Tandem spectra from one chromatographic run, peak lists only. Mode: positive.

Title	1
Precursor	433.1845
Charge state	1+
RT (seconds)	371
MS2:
433.1867, 100
415.1734, 12
373.1651, 11
415.2151, 10
355.1551, 9
387.1771, 9
337.1449, 8
401.1594, 8
341.1401, 8
327.1595, 6
369.1710, 6
355.1183, 6
313.1451, 6
323.1302, 6
389.1970, 6
369.2080, 5
383.1517, 5
341.1025, 5
313.1081, 5
355.1920, 5
401.1223, 4
345.1706, 4

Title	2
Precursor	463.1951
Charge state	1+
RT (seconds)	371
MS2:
463.2002, 100
445.1839, 13
385.1632, 12
403.1736, 10
367.1151, 8
233.1165, 7
325.1424, 7
417.1895, 7
339.1583, 7
353.1367, 7
357.1691, 6
381.1695, 6
399.1787, 6
339.1948, 6
431.1702, 6
431.1309, 6
207.1003, 6
419.1646, 6
191.1053, 6
311.1253, 5
353.1736, 5
313.1427, 5

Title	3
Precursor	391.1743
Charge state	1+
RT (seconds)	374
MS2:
391.1762, 100
149.0229, 18
373.1660, 12
345.1710, 11
359.1508, 10
313.1450, 9
373.1972, 9
331.1561, 9
327.1604, 6
383.9986, 6
317.1395, 6
331.1196, 6
341.1400, 6
285.1462, 5
313.1090, 5
271.1331, 5
299.1288, 5
327.1969, 5
295.1338, 5
345.2091, 4
355.1592, 4
355.1932, 4

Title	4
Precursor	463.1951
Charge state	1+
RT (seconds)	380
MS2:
463.1982, 100
445.1828, 10
385.1621, 9
431.1707, 9
371.1496, 9
403.1750, 8
367.1522, 8
353.1380, 8
339.1574, 8
417.1908, 7
357.1696, 7
343.1542, 7
315.1583, 7
325.1439, 7
445.2257, 7
311.1625, 6
455.9971, 6
297.1464, 6
231.1007, 6
123.0796, 6
335.1275, 6
189.0902, 6

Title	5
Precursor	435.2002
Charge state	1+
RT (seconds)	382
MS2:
417.1909, 100
357.1699, 98
371.1854, 90
389.1970, 83
403.1776, 79
339.1596, 68
357.1320, 66
375.1813, 63
375.1440, 56
403.1367, 54
245.1170, 50
325.1432, 49
391.1748, 48
329.1739, 45
329.1387, 43
311.1639, 41
343.1543, 41
137.0953, 40
149.0952, 38
297.1463, 38
385.1651, 38
175.1106, 37

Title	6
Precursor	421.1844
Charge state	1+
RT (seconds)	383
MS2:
421.1872, 100
389.1616, 12
403.1724, 12
343.1561, 11
325.1454, 9
361.1671, 9
403.2168, 8
329.1397, 8
357.1724, 8
371.1456, 8
297.1490, 7
375.1810, 7
408.0036, 7
343.1188, 6
283.1337, 5
347.1523, 5
385.1656, 5
343.1931, 5
389.1208, 5
361.1292, 5
283.0975, 5
311.1667, 5

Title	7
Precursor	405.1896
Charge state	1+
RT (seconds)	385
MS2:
405.1928, 100
387.1816, 16
373.1661, 15
327.1602, 15
359.1873, 14
345.1711, 14
345.1339, 11
341.1765, 10
327.1228, 9
373.1282, 9
299.1327, 8
331.1540, 7
299.1644, 7
369.1715, 7
361.1654, 7
355.1534, 7
313.1447, 6
387.1443, 6
309.1496, 6
387.2180, 5
313.1089, 5
359.1483, 5

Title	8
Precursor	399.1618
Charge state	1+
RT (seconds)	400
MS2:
295.1147, 100
209.0780, 58
213.0729, 56
299.1096, 45
381.1699, 14
339.1585, 12
195.0633, 9
353.1730, 8
353.2050, 8
381.1317, 8
339.1224, 8
335.1633, 7
339.0847, 7
381.2056, 7
383.9986, 7
321.1471, 7
353.1380, 6
293.1167, 6
325.1790, 6
371.1494, 6
325.1444, 5
325.1067, 5

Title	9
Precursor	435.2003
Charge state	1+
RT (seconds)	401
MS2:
417.1911, 100
403.1762, 99
357.1686, 92
339.1579, 78
371.1834, 74
385.1644, 68
375.1815, 54
357.1326, 52
359.1461, 51
311.1277, 49
229.1204, 49
375.1407, 48
343.1525, 47
315.1210, 47
431.9980, 47
389.1592, 46
311.1633, 45
417.1490, 44
189.1268, 43
263.1257, 42
389.1975, 42
189.0893, 42

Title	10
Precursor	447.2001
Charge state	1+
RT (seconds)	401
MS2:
447.2054, 100
429.1888, 12
401.1945, 10
369.1716, 9
387.1819, 8
432.0020, 7
383.1868, 6
415.1775, 6
387.1455, 6
397.1662, 6
309.1500, 6
341.1773, 6
373.1668, 6
261.1116, 6
351.1599, 5
165.0921, 5
341.1386, 5
323.1650, 5
273.1138, 5
403.1747, 5
355.1544, 5
243.1024, 5

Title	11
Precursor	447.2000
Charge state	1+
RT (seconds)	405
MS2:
447.2059, 100
429.1921, 13
369.1699, 9
431.9969, 9
401.1981, 8
415.1735, 8
383.1844, 8
387.1787, 8
355.1174, 6
351.1593, 6
397.1630, 6
355.1905, 6
369.1300, 6
337.1409, 5
341.1735, 5
355.1530, 5
373.2000, 5
327.1205, 5
385.1988, 5
403.2103, 5
219.0999, 5
429.1485, 5

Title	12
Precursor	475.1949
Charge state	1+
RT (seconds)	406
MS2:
475.1909, 100
429.2320, 8
457.1835, 8
456.0034, 7
415.1741, 6
411.2165, 6
457.2253, 6
379.1918, 6
397.2017, 6
203.1061, 5
443.1696, 5
337.1827, 5
175.1118, 5
205.0847, 5
439.2163, 5
191.1071, 5
245.1167, 5
233.1163, 4
135.0802, 4
231.1383, 4
165.0907, 4
271.1329, 4

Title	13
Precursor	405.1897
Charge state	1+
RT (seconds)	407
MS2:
405.1916, 100
387.1796, 14
327.1586, 13
359.1853, 11
345.1699, 10
373.1646, 10
355.1528, 8
345.1331, 7
341.1750, 7
299.1639, 6
313.1432, 6
327.1219, 6
317.1747, 5
387.2182, 5
313.1069, 5
285.1483, 5
369.1696, 5
373.1266, 5
331.1532, 4
177.0903, 4
369.2083, 4
299.1277, 4

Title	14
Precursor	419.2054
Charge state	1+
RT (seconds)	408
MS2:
373.2016, 100
401.1965, 98
341.1742, 85
387.1779, 80
359.1495, 73
375.1774, 72
387.1432, 71
359.1825, 70
341.1384, 63
401.1562, 62
355.1913, 62
313.1799, 59
323.1647, 50
407.9981, 50
369.1700, 49
313.1436, 47
369.1312, 43
285.1480, 43
299.1275, 43
327.1590, 42
373.1643, 40
345.1692, 40

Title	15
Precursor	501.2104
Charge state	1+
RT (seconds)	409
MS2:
501.2072, 100
483.2391, 11
215.1070, 8
161.0953, 8
123.0810, 8
465.2344, 7
177.0912, 7
149.0962, 7
377.2130, 7
217.0871, 6
437.2340, 6
203.1051, 6
351.1973, 6
391.1556, 5
163.1114, 5
423.1797, 5
462.2646, 5
247.1333, 5
215.1436, 4
233.0801, 4
133.1002, 4
175.1122, 4

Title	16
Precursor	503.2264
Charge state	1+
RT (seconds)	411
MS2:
485.2177, 100
221.1171, 70
439.2507, 62
167.0704, 51
191.1062, 50
107.0852, 50
151.0745, 49
55.9098, 48
173.0957, 47
161.0957, 45
315.1587, 44
55.9137, 43
351.1958, 42
233.1530, 38
233.1174, 35
193.1239, 35
209.1173, 35
271.1323, 34
201.1263, 34
137.0595, 34
163.1114, 34
257.1177, 34

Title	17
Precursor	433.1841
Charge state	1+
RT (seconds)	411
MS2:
433.1813, 100
415.2157, 8
355.1525, 8
355.1908, 7
415.1701, 7
373.1670, 7
401.1611, 6
389.1951, 6
373.2026, 5
387.1799, 5
387.2180, 5
341.1397, 5
369.2065, 5
327.1604, 5
309.1501, 5
401.1975, 4
295.1332, 4
397.2001, 4
311.1642, 4
229.1208, 4
369.1702, 4
285.1488, 4

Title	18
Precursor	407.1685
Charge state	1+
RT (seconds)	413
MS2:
407.1648, 100
389.1989, 10
329.1761, 9
375.1779, 9
347.1858, 9
375.1457, 8
329.1389, 8
347.1520, 6
361.2036, 6
179.1067, 5
357.1720, 5
363.1812, 5
371.1879, 5
389.1587, 5
343.1915, 5
301.1449, 5
315.1590, 5
283.1702, 4
311.1669, 4
241.1231, 4
311.1309, 4
357.1328, 4

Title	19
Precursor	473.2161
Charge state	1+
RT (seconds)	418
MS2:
473.2213, 100
455.2503, 13
427.2133, 9
455.2039, 8
456.0039, 7
427.2516, 7
109.0647, 7
161.0956, 7
395.1854, 7
441.1517, 6
409.2019, 6
413.2354, 6
203.1074, 6
179.1067, 6
411.2172, 6
285.1492, 6
219.1018, 5
245.1188, 5
385.2031, 5
135.0802, 5
201.0922, 5
381.1704, 5

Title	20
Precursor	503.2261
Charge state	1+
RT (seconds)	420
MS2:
503.2314, 100
485.2195, 13
439.2514, 9
161.0957, 8
425.1993, 8
133.1001, 7
457.2652, 6
137.0959, 6
471.1605, 6
203.1070, 6
55.9139, 6
151.0745, 5
55.9098, 5
121.1006, 5
175.0759, 4
130.0109, 4
163.0760, 4
301.1087, 4
80.0513, 4
119.0857, 4
207.1020, 4
379.1557, 4

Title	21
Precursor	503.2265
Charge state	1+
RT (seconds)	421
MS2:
503.2321, 100
485.2163, 14
337.1785, 9
55.9136, 9
383.1862, 9
233.1166, 8
217.1201, 8
439.2095, 8
181.0849, 8
257.1168, 8
425.1960, 7
213.1276, 7
429.1907, 7
175.1107, 6
135.0796, 6
375.1599, 6
467.2429, 5
109.0642, 5
55.9096, 5
147.0795, 5
207.1007, 5
93.9001, 5

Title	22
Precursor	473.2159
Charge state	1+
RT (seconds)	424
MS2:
473.2213, 100
455.2072, 10
427.2128, 9
413.1968, 8
456.0027, 7
207.1010, 6
441.1506, 5
339.1588, 5
233.1163, 5
395.1860, 5
381.2054, 5
165.0902, 5
455.2497, 5
429.1894, 5
363.1569, 5
349.1801, 5
109.0643, 5
381.1684, 5
99.0434, 5
353.1397, 5
203.1052, 5
245.1156, 4

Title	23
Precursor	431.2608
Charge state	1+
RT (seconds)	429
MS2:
431.2592, 100
413.1958, 2
385.1998, 2
371.1848, 2
367.1911, 2
353.1743, 2
371.1478, 2
399.1797, 1
311.1634, 1
311.1258, 1
339.1227, 1
395.1849, 1
381.1692, 1
353.1384, 1
335.1632, 1
357.1704, 1
413.2332, 1
217.0843, 1
353.2103, 1
227.1058, 1
149.0949, 1
413.1582, 1

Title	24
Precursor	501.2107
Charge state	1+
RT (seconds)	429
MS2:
501.2039, 100
483.2416, 11
455.2443, 11
483.1996, 10
203.1048, 7
245.1163, 7
235.0949, 7
165.0899, 7
149.0951, 7
123.0795, 7
405.1706, 6
217.0852, 6
247.1322, 6
484.0295, 6
480.0006, 5
107.0849, 5
379.8872, 5
309.1499, 5
157.1003, 5
151.0749, 4
231.1017, 4
175.0755, 4

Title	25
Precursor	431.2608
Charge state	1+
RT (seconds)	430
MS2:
431.2607, 100
353.1747, 4
413.1973, 4
371.1839, 4
339.1575, 3
399.1382, 3
387.1761, 3
325.1425, 3
385.2002, 2
367.1893, 2
307.1669, 2
161.0949, 2
325.1779, 2
353.1367, 2
385.2372, 2
311.1628, 2
339.1226, 2
339.1953, 2
381.1316, 2
399.1803, 2
357.1696, 2
191.1050, 2

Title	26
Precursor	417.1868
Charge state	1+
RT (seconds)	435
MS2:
417.1905, 100
357.1710, 9
399.1757, 8
399.2190, 7
339.1599, 6
371.2246, 6
371.1851, 5
385.1655, 5
408.0012, 5
367.1537, 5
357.1333, 4
353.2113, 4
343.1918, 4
367.1913, 4
311.1282, 4
339.1975, 4
311.1649, 4
373.2001, 4
385.2019, 4
325.1427, 3
353.1750, 3
297.1487, 3

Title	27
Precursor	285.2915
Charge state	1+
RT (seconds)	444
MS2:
240.2315, 100
285.2892, 96

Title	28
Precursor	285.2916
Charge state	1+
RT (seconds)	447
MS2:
240.2313, 100
285.2890, 95
225.1269, 3
239.1430, 2
267.1359, 2
222.9682, 2

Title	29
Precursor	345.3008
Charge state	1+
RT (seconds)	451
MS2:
242.2379, 100
241.2349, 48
240.2319, 32
285.1487, 5
226.2163, 4
327.1597, 4
299.1643, 3
313.1440, 3
285.1120, 3
267.1391, 2
313.1072, 2
317.1390, 2

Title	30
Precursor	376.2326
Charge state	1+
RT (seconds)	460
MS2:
344.1553, 100
270.2771, 97
222.0155, 95
316.1640, 86
330.1765, 77
330.2096, 58
205.0301, 57
152.0230, 56
88.9214, 55
121.0206, 54
358.4052, 54
245.9218, 53
279.3135, 53
97.0222, 52
124.9376, 52
113.0587, 52
96.9685, 49
348.0829, 48
51.0595, 45
202.2166, 45

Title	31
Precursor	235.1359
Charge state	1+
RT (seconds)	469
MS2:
235.1329, 100
175.1116, 22
217.1590, 22
217.1211, 18
175.1479, 13
175.0756, 13
189.1643, 13
161.0960, 13
223.0501, 13
177.1273, 12
179.1071, 12
207.1385, 12
147.1169, 9
207.1168, 8
203.1067, 8
193.0859, 8
207.1013, 8
161.1336, 7
189.0920, 7

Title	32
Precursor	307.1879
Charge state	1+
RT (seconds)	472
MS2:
307.1873, 100
269.0327, 21
243.0533, 7
225.0429, 4
287.0438, 4
251.0223, 3
289.1797, 2
275.1277, 2
247.1310, 2
275.1608, 2
215.0219, 1
292.0487, 1
289.1438, 1
261.1846, 1
197.0120, 1
247.1683, 1
247.0958, 1
261.1482, 1
120.9802, 1
233.1156, 1
205.1219, 1
229.1219, 1

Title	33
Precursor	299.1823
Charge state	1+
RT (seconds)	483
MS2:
299.1851, 100
239.1059, 10
281.1168, 9
253.1577, 8
281.1526, 8
239.1425, 8
241.1254, 7
271.1309, 7
253.1228, 6
225.1271, 5
257.1170, 5
271.1683, 5
194.1251, 4
211.1103, 4
267.0034, 3
239.0699, 3
271.0966, 3
257.1541, 3
197.0954, 3
152.0238, 3
225.0909, 3
267.0993, 3

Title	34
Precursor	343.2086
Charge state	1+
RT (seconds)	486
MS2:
343.2103, 100
240.2315, 18
254.2478, 3
283.1327, 3
325.1809, 3
311.1649, 2
283.1682, 2
325.1444, 2
269.1165, 2
315.1609, 2
297.1487, 2
311.1296, 2
297.1844, 2
269.1544, 2
325.2161, 2
255.1391, 1
265.1225, 1
283.0964, 1
255.1018, 1
251.1442, 1
315.1959, 1
251.1078, 1

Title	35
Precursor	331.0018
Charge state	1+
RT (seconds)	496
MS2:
98.9837, 100
176.9887, 17
116.9943, 11
174.9917, 10
140.0103, 3
100.9879, 2

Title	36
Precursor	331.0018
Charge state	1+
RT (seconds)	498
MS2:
98.9836, 100
176.9883, 17
116.9942, 10
174.9917, 8
271.1325, 4
313.1812, 4
140.0103, 3
285.1839, 3
271.1702, 3
299.1281, 3
100.9882, 3
299.1659, 3
313.1449, 2
271.0968, 2
257.1547, 2

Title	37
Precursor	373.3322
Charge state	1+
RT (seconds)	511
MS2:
270.2688, 100
269.2657, 48
268.2621, 29
341.1761, 3

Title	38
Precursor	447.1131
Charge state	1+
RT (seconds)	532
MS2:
447.1131, 100
432.0898, 1

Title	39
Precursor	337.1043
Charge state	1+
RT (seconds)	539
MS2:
337.1033, 100
277.1772, 27
277.1397, 10
195.1723, 9
123.1156, 8
319.1669, 7
217.1543, 5
305.1728, 4
125.0576, 4
171.0981, 3
263.1038, 3
309.1463, 3
68.0552, 3
193.0345, 3
187.0730, 3
205.0816, 3
72.9567, 3
85.9751, 3
181.2247, 3

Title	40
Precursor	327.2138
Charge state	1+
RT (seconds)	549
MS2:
327.2142, 100
309.1474, 61
203.1059, 39
147.0434, 19
253.0852, 7
221.1162, 5
239.1178, 2
253.1587, 2
57.0694, 2
294.1241, 2
98.9836, 2
267.1372, 1
271.0958, 1
161.0952, 1
309.1198, 1

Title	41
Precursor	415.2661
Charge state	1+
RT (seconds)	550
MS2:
415.2612, 100
335.2180, 7
397.2361, 6
369.2429, 5
355.1895, 5
371.2182, 4
383.1832, 4
383.2214, 4
355.2281, 4
397.1392, 4
337.2144, 4
365.2123, 3
283.0727, 3
397.1994, 3
309.1863, 3
355.1491, 3
185.0968, 3
337.1793, 2
121.1010, 2
91.0191, 2
195.7688, 2
364.9955, 2

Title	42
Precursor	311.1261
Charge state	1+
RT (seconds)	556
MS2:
142.9381, 100
311.1260, 91
160.9488, 7

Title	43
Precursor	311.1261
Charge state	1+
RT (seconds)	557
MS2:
142.9382, 100
311.1271, 89
160.9487, 6
237.1295, 3
183.9644, 2

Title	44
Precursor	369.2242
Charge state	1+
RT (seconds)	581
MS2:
369.2243, 100
324.3248, 9
133.0640, 1
333.2033, 1
352.3585, 1

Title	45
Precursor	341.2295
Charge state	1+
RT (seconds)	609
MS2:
341.2320, 100
127.1113, 1
198.1846, 1

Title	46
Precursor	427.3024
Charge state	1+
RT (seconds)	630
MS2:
427.3018, 100
315.1204, 1
301.1404, 1
167.1040, 1
189.0157, 1

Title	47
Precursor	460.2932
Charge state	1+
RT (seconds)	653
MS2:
404.2411, 100
403.2400, 18
348.1768, 10
280.9005, 9
218.2568, 7
145.0120, 6
227.8616, 6
425.3982, 6
55.0003, 6
95.0845, 6
63.9049, 5
82.0049, 5
60.0346, 5

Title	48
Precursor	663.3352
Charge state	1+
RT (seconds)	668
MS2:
663.3334, 100
543.3842, 4
544.3875, 1

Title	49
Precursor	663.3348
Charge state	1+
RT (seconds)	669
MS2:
663.3343, 100
543.3849, 4
544.3883, 1

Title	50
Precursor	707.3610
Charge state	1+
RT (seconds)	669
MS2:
707.3599, 100
587.4102, 3
588.4145, 1

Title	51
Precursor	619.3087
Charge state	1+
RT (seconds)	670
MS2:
619.3080, 100
499.3592, 4
68.9237, 1
500.3623, 1
539.3503, 1

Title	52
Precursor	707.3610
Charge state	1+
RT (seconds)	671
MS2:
707.3598, 100
587.4100, 2
588.4163, 1

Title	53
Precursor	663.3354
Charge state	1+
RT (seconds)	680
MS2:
663.3336, 100
495.2643, 15
551.3254, 6
543.3836, 4
439.1990, 3
136.0609, 1
527.2000, 1

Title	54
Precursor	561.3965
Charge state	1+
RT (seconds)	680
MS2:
561.3949, 100
560.5184, 12
561.2870, 3
561.3198, 2
561.5287, 2
560.4337, 1
561.2396, 1

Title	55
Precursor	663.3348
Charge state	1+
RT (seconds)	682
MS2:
663.3345, 100
495.2646, 22
551.3265, 8
439.2019, 4
543.3865, 4
607.3928, 1
55.0293, 1
136.0606, 1
176.7817, 1
660.1265, 1
95.8543, 1

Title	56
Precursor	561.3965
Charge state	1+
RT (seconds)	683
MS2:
561.3951, 100
560.5180, 13
561.5255, 4
561.2870, 3
561.3211, 2
561.2404, 1
560.4344, 1

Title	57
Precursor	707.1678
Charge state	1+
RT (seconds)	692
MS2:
707.1697, 100
587.4128, 3
575.2767, 2
340.0694, 2
110.9610, 2
281.8092, 2
91.0564, 2
522.6553, 2
309.8864, 2
182.7808, 2
387.1056, 2
230.0243, 2
222.8893, 2
114.8679, 2
314.8820, 2
117.9055, 2
572.9822, 2
444.8682, 2
169.7947, 2
301.2591, 1

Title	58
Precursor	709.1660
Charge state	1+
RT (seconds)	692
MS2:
709.1646, 100
428.2386, 25
434.3483, 7
232.2887, 6
356.1519, 6
179.9957, 6
418.6538, 5
76.0267, 5
289.1669, 5
121.8433, 5
192.8077, 5
60.9280, 5
209.7796, 5
115.1495, 5
100.9503, 5
72.9627, 5
63.9894, 5
71.9927, 4

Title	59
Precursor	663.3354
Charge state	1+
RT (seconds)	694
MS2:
663.3334, 100
495.2642, 28
551.3263, 10
439.2013, 5
543.3863, 3
55.0293, 1
246.2073, 1
270.2809, 1
379.2096, 1
292.7545, 1
384.8324, 1
64.0416, 1
102.8880, 1
112.9846, 1
257.7313, 1
89.0400, 1

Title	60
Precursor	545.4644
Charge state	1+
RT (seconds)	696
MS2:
545.4656, 100
427.2081, 25
463.3380, 24
513.4398, 5
429.2085, 3
264.1946, 3
323.2589, 3
325.2358, 2
192.8444, 2
480.0941, 2
210.1837, 2
287.7597, 2
74.8746, 2
149.1203, 2
350.8214, 2
444.3087, 2
362.0447, 2
120.8627, 2
219.1977, 2
125.8753, 2
240.7344, 1

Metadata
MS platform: Q Exactive
Run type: blank
Study: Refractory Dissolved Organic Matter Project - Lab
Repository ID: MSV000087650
